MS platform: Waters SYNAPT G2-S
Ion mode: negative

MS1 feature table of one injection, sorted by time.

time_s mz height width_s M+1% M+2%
188 401.137 4.2e3 17 - -
188 629.105 3.4e3 28 - -
188 237.073 2.2e3 17 - -
188 147.045 1.9e3 20 - -
193 239.088 7.0e3 17 - -
193 219.122 5.3e3 17 - -
193 199.096 4.1e3 17 - -
193 347.166 3.1e3 25 - -
193 445.164 3.0e3 20 24 -
193 203.127 2.0e3 37 - -
197 321.151 4.6e3 12 - -
197 357.114 4.0e3 28 - -
197 399.142 3.8e3 17 - -
197 265.069 3.3e3 25 - -
197 297.040 2.7e3 17 - -
197 181.086 1.9e3 20 - -
201 365.082 6.7e4 24 - -
201 267.132 1.5e4 12 - -
201 223.059 5.1e3 20 - -
201 259.025 4.5e3 20 - -
201 535.135 4.2e3 37 - -
201 341.120 3.1e3 28 - -
201 369.113 3.1e3 20 - -
201 285.130 2.7e3 20 - -
201 615.090 2.5e3 15 - -
201 145.061 2.2e3 15 - -
201 255.121 2.1e3 41 - -
201 461.064 2.0e3 37 - -
205 363.161 6.8e4 12 15 -
205 343.135 1.3e4 17 18 -
205 212.000 1.1e4 17 - -
205 333.003 1.0e4 12 - -
205 439.153 7.3e3 15 24 -
205 431.146 6.6e3 20 - -
205 193.049 5.7e3 17 - -
205 411.120 2.4e3 17 - -
205 385.144 1.7e3 20 - -
208 453.168 6.7e4 15 20 -
208 535.172 3.0e4 20 - -
208 253.106 8.2e3 28 - -
208 449.195 3.3e3 28 - -
208 425.084 2.6e3 15 - -
208 135.044 1.9e3 24 - -
213 361.145 2.2e4 17 15 -
213 248.093 2.2e4 20 - -
213 401.175 1.5e4 17 20 -
213 385.180 1.0e4 25 - -
213 383.127 8.4e3 28 15 -
213 519.140 3.9e3 33 - -
213 499.136 3.2e3 37 - -
213 153.091 3.0e3 20 - -
213 451.111 1.8e3 25 - -
217 197.080 9.4e3 13 - -
217 269.148 8.7e3 23 - -
217 387.196 7.4e3 12 26 -
217 219.062 7.0e3 13 - -
217 162.022 6.7e3 12 - -
217 245.137 5.1e3 21 - -
217 383.202 4.4e3 21 - -
217 347.166 4.3e3 17 - -
217 445.174 2.6e3 17 21 -
217 425.175 2.3e3 21 - -
217 258.018 2.0e3 73 23 -
221 207.062 5.2e3 25 - -
221 243.121 4.1e3 17 - -
221 333.059 2.8e3 23 - -
221 128.035 1.7e3 17 - -
225 311.061 1.5e4 25 - -
225 297.096 1.4e4 17 - -
225 251.010 2.9e3 81 36 -
225 549.151 1.9e3 17 - -
230 385.164 7.2e4 15 - -
230 383.166 1.3e4 33 - -
230 325.089 7.7e3 15 - -
230 447.216 6.4e3 15 15 -
230 193.034 6.1e3 15 - -
230 343.135 4.8e3 20 - -
230 387.161 3.9e3 15 - -
230 393.074 2.3e3 23 - -
233 459.143 1.5e4 20 12 6
233 119.050 8.4e3 20 - -
233 481.125 6.6e3 25 21 8
233 241.106 4.3e3 17 - -
233 263.088 3.7e3 20 - -
233 283.115 2.3e3 17 - -
233 244.002 2.0e3 73 - -
233 335.131 1.8e3 17 - -
237 245.137 7.6e3 15 - -
237 399.160 6.0e3 15 25 -
237 449.195 3.7e3 52 - -
237 289.163 3.2e3 15 - -
237 267.119 2.7e3 36 - -
237 453.133 2.0e3 20 30 -
237 311.145 1.9e3 15 - -
237 201.022 1.7e3 12 - -
241 359.129 1.0e4 16 16 -
241 183.102 4.5e3 16 - -
241 427.115 4.5e3 16 - -
241 269.100 2.4e3 23 - -
241 389.212 2.0e3 25 - -
245 373.145 1.9e3 21 - -
245 287.147 1.9e3 21 - -
250 447.085 8.1e3 16 - -
250 383.165 7.7e3 20 - -
250 251.126 4.0e3 20 - -
250 247.153 3.7e3 41 - -
250 297.040 1.7e3 28 - -
253 386.122 3.6e3 20 28 -
253 375.160 2.1e3 16 25 -
258 423.068 1.7e5 12 17 -
258 187.096 7.0e4 12 - -
258 209.078 3.2e4 15 - -
258 629.104 8.5e3 15 39 -
258 343.135 7.6e3 15 19 -
258 401.139 4.7e3 20 34 12
258 277.064 4.6e3 12 - -
258 651.085 3.0e3 15 - -
258 169.086 2.0e3 36 - -
261 396.106 1.2e4 12 17 -
261 489.188 2.6e3 15 - -
261 203.128 2.4e3 28 - -
261 219.062 1.8e3 32 - -
265 507.199 7.2e3 15 - -
265 411.195 6.1e3 20 23 -
270 243.121 9.7e3 20 - -
270 265.103 4.8e3 20 - -
270 225.111 2.1e3 20 - -
270 373.145 1.9e3 16 - -
273 269.148 5.1e5 17 12 1
273 337.133 2.9e4 17 - -
273 145.061 9.0e3 25 - -
273 361.145 5.5e3 21 - -
273 533.155 5.1e3 16 - -
273 429.206 3.0e3 28 28 -
273 327.104 2.4e3 21 - -
273 368.075 2.4e3 17 - -
273 453.167 1.9e3 25 - -
278 345.150 3.3e6 17 15 2
278 405.170 1.1e5 13 - -
278 413.136 7.8e4 17 17 3
278 485.157 1.9e4 13 - -
278 245.137 1.2e4 13 - -
278 445.072 8.2e3 20 - -
278 444.065 6.0e3 36 - -
278 385.144 5.8e3 32 17 -
278 201.021 5.5e3 21 - -
278 481.121 4.8e3 17 - -
278 385.163 4.7e3 23 - -
278 490.069 3.0e3 17 - -
278 285.130 2.6e3 25 - -
278 227.127 2.1e3 21 - -
278 494.046 1.7e3 13 - -
281 383.147 1.4e4 17 - -
281 401.138 1.2e4 17 - -
281 443.184 6.1e3 17 - -
281 137.024 3.3e3 20 - -
281 217.016 3.1e3 20 - -
286 385.180 3.5e3 32 - -
286 273.168 2.3e3 15 - -
290 389.085 1.7e4 12 - -
290 267.121 4.8e3 20 - -
290 357.096 3.1e3 12 - -
290 363.161 2.9e3 20 20 -
293 345.151 7.9e5 15 14 -
293 413.136 6.9e4 15 17 -
293 481.122 8.0e3 15 16 -
293 549.108 4.2e3 15 - -
293 429.105 4.0e3 23 - -
293 403.107 2.7e3 41 - -
293 393.233 2.2e3 12 - -
293 509.231 2.2e3 15 - -
293 617.092 1.8e3 16 - -
298 338.066 1.1e4 13 - -
298 402.152 9.2e3 12 23 -
298 371.129 2.9e3 16 - -
301 398.122 1.2e4 13 21 8
301 383.166 2.7e3 28 - -
306 513.225 1.5e5 16 23 4
306 425.174 7.5e3 16 - -
306 385.180 6.1e3 36 - -
306 229.016 5.8e3 13 - -
306 387.160 4.3e3 16 - -
306 112.985 2.3e3 141 - -
310 423.068 5.3e4 13 - -
310 243.121 2.0e4 16 - -
310 265.103 1.1e4 16 - -
310 433.200 3.2e3 16 21 -
310 239.901 2.2e3 141 - -
310 185.118 2.1e3 13 - -
310 272.093 1.8e3 12 - -
314 533.155 1.0e4 20 - -
314 273.167 6.3e3 23 13 -
314 387.196 3.6e3 23 - -
314 455.146 1.9e3 15 - -
314 341.152 1.7e3 16 - -
318 477.094 1.6e4 16 - -
318 347.165 3.2e3 20 - -
321 437.046 4.6e3 12 - -
329 400.136 1.5e4 12 - -
329 481.235 5.2e3 20 - -
